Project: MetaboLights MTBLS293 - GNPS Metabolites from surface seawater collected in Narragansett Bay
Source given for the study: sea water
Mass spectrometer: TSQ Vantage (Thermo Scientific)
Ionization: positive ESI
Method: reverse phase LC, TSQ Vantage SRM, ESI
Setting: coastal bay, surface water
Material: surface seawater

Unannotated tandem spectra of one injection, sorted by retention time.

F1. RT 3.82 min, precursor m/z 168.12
111.0415	5
112.0483	15
125.8882	15
126.8332	36
139.1545	2
140.0164	5
141.0044	4
147.1523	8
148.1099	4
149.8907	95
151.0370	100

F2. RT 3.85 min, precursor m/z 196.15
80.8795	3
83.9246	4
89.0455	6
95.0564	4
107.1215	2
118.8862	3
120.9845	2
133.1244	3
137.0876	3
149.9531	11
151.0892	14
153.8522	19
154.8782	100
160.9467	40
178.0909	30
179.0874	31
184.0286	4

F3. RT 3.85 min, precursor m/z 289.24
107.0843	15
125.0335	3
137.1494	11
138.8404	10
145.0840	11
150.8872	3
195.1637	15
202.1958	3
216.9657	4
221.0125	31
225.0265	5
229.1488	15
230.1209	5
231.0734	12
242.8508	33
247.8611	51
253.0027	13
270.9357	100
274.2430	9
274.8529	12

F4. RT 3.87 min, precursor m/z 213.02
87.9482	11
95.0418	3
99.0136	3
106.9646	12
108.9694	4
111.1444	3
121.1578	3
131.1505	4
134.9998	8
137.0360	5
151.9240	2
153.1612	4
154.9922	3
166.8179	100
169.0138	5
169.9512	10
171.9579	21
177.1885	11
194.1851	8
195.0320	59
196.0433	4
197.0622	4

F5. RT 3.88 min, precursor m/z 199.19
68.8857	4
70.9344	3
82.0484	2
82.9790	8
83.9245	7
86.0276	3
93.0276	3
93.8559	2
95.9893	6
96.9858	12
97.8986	7
106.9946	6
107.9711	4
111.0024	8
114.9408	3
120.9718	4
122.0987	6
128.9509	3
140.0543	2
155.1245	3
156.1656	3
157.1102	6
157.9294	100
163.0810	6
167.9199	3
181.1519	37
186.8493	3
196.2017	2

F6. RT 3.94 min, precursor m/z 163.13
55.0827	2
68.9394	3
73.0620	16
78.9170	2
87.9493	2
88.9290	16
90.9027	38
101.0554	6
102.0394	3
107.0055	70
117.0131	6
117.9006	4
119.8532	11
120.9043	100
121.9355	56
123.0046	2
138.9417	10
144.9206	26
146.1760	8
153.9480	4

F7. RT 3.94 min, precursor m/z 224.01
89.0745	5
92.8799	3
118.9613	8
120.8456	8
141.1551	4
143.9853	4
145.1179	3
147.1240	4
150.0397	10
163.0789	6
164.0150	8
164.9663	100
167.1226	7
177.0647	84
178.0740	73
179.1295	21
181.1401	6
181.9611	11
182.9046	79
188.8233	9
195.2121	3
196.2105	8
200.7844	29
203.1699	30
205.1218	10
206.1605	36
207.0548	21
215.1658	3

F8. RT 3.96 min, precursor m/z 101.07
72.0363	8
72.9757	34
73.8973	35
82.9205	100
84.0376	49

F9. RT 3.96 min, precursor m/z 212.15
99.1179	2
120.0259	3
140.0547	4
167.8561	7
170.0349	7
170.8342	16
175.8052	5
184.8306	3
194.0816	23
195.0173	100

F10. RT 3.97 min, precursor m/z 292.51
85.1215	7
119.0896	14
158.9599	4
184.9992	13
189.0473	27
207.1297	5
214.9167	3
217.0647	24
221.0251	61
222.1106	9
223.0503	20
239.0789	24
247.1929	9
251.0013	36
257.2500	2
264.1036	53
265.0079	16
274.3079	71
275.0994	100

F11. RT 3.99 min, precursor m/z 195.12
88.9520	100
107.0250	12
132.9251	100
134.9366	4
136.1383	2
137.9541	7
148.8754	2
150.9889	17
152.8901	3
153.8833	63
177.0609	49

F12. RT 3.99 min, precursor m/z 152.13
88.9792	23
89.9176	53
90.8876	11
96.0696	4
107.0089	14
107.8726	29
109.0756	6
110.8739	37
111.9092	7
123.9442	19
125.1166	19
130.8411	3
133.9846	80
134.9561	100

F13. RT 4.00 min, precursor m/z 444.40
178.8029	7
210.2500	3
311.1743	17
313.8333	2
335.0000	3
369.7500	2
371.0848	33
372.7159	7
386.8756	10
403.0837	21
410.9451	7
426.0998	58
427.1421	100
428.2297	35

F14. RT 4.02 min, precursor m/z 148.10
71.9461	3
85.9401	3
87.8805	4
101.9583	24
102.9337	15
107.0354	6
119.1242	5
120.9449	10
129.8464	100
130.9438	20
132.9233	9
136.1187	6

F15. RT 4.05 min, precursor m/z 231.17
72.0000	46
85.9552	100
117.9368	4
127.0510	3
131.9048	16
145.1595	5
173.0885	2
185.1560	52
187.0701	4
189.9886	7
213.0382	47
214.1610	8

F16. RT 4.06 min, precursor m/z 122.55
79.0512	22
79.8841	10
80.8919	21
81.9300	23
87.9563	5
91.0560	5
95.0847	20
104.0128	100
105.0701	44
107.1167	7

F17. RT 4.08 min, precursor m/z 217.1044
87.9766	6
150.1857	3
155.1667	3
156.0077	5
158.2015	3
160.0621	3
161.9917	9
165.0460	7
171.9764	3
174.0851	5
176.9233	100
182.8085	6
190.0708	3
199.8809	20
201.0498	50

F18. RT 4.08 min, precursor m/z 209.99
119.0889	2
121.0543	3
125.0489	5
133.9830	2
136.9988	2
137.9326	3
139.0762	3
150.0317	2
151.1664	8
152.1089	5
154.1855	10
165.0377	9
166.1578	5
167.0175	23
167.9180	3
168.8665	100
191.1155	3
192.0242	8
193.0722	29
194.2295	9

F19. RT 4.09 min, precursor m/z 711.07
443.8839	11
445.0368	33
465.0833	4
495.6027	38
651.9981	100
674.2939	52
675.4147	19

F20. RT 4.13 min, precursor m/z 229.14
69.9612	3
110.9219	3
115.9620	22
128.8857	23
147.0224	31
150.9745	5
183.0827	5
187.0202	4
187.9163	12
193.0772	13
211.1136	100

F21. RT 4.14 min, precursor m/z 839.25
263.1006	26
344.1180	30
425.1613	11
506.6915	29
515.5081	9
543.0576	7
587.0840	100
596.2381	21
640.6151	5
668.3106	54
677.1934	26
722.4548	7
749.2129	13
749.7463	38
820.4464	2
821.0112	12
830.1277	14
830.7956	11

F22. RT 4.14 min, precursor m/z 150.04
87.9582	12
104.0251	11
109.0476	7
109.9220	2
121.9671	11
131.8970	100
132.9663	72
138.1172	93

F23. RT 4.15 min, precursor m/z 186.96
88.0136	14
96.9100	12
99.9913	4
101.0432	3
105.0955	2
114.9704	27
124.8582	32
127.1182	3
130.1181	12
131.1601	4
141.0419	11
142.8587	38
144.1471	2
145.0188	3
145.9169	100
154.9364	7
159.0820	5
163.8998	7
168.0778	5
169.1064	13
170.0313	4

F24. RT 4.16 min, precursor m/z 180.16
58.9505	5
88.0246	27
90.0833	2
95.9940	10
97.8799	8
120.9645	5
122.0972	15
123.9167	3
131.9510	8
134.9816	18
137.1524	19
138.0000	2
138.9193	66
142.0263	5
152.0343	92
158.9494	14
162.0772	100
163.0669	93
165.1132	6

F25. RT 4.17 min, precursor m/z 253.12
120.0413	2
137.1580	3
166.0424	100
197.0950	13
207.1061	47
212.0448	5
216.9264	2
235.0451	74
236.0350	3

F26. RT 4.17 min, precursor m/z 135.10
58.9016	19
62.9034	18
72.9916	25
87.0801	6
89.0040	93
90.8648	3
101.0071	9
102.1180	2
103.0134	4
106.9277	100
116.9204	90

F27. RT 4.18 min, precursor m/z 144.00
69.9352	3
72.1049	7
72.9495	3
83.9038	3
85.0472	27
87.9778	13
99.0063	3
99.8635	14
101.0740	10
102.0329	14
103.0340	8
110.9140	4
113.0280	3
116.0803	25
117.0974	4
122.8749	2
125.9530	100
127.0104	50

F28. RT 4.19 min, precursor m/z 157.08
70.0812	3
75.0114	3
86.0847	3
92.9177	7
94.9212	10
97.0486	24
98.0745	3
99.9633	13
111.0571	17
111.8792	4
113.0564	18
114.1059	16
114.9979	4
115.8940	83
120.8503	7
124.8971	4
130.1013	15
138.9437	100
139.9588	10
142.1608	3

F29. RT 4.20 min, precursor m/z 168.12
104.0278	3
108.9945	4
110.9610	6
111.9949	13
123.9841	5
125.8768	33
126.8925	29
140.0437	5
140.9701	5
146.9554	3
149.9055	70
151.0108	100
156.0869	2

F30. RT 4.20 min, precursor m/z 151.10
88.8893	100
106.9958	8
109.8605	53
111.0288	5
128.0195	2
130.1491	67
133.0030	70
